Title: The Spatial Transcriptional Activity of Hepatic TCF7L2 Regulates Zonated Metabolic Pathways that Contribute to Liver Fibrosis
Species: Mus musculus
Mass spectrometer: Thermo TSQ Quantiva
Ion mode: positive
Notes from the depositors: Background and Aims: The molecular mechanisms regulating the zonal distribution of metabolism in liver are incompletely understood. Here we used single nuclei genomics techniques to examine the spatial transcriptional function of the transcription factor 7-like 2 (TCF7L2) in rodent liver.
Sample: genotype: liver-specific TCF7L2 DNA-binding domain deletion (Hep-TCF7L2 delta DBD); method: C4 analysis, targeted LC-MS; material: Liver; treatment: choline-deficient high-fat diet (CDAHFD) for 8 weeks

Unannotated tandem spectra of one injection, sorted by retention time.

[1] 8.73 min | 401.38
[383.330  1%, 401.380  100%]

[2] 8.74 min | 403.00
[385.000  1%, 403.000  100%]

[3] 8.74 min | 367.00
[367.000  100%]

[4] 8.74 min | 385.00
[385.000  100%]

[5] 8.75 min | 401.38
[383.330  1%, 401.380  100%]

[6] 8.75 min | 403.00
[385.000  1%, 403.000  100%]

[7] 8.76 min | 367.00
[367.000  100%]

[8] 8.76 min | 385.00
[385.000  100%]

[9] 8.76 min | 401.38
[383.330  1%, 401.380  100%]

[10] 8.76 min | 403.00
[385.000  1%, 403.000  100%]

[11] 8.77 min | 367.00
[367.000  100%]

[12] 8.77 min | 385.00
[385.000  100%]
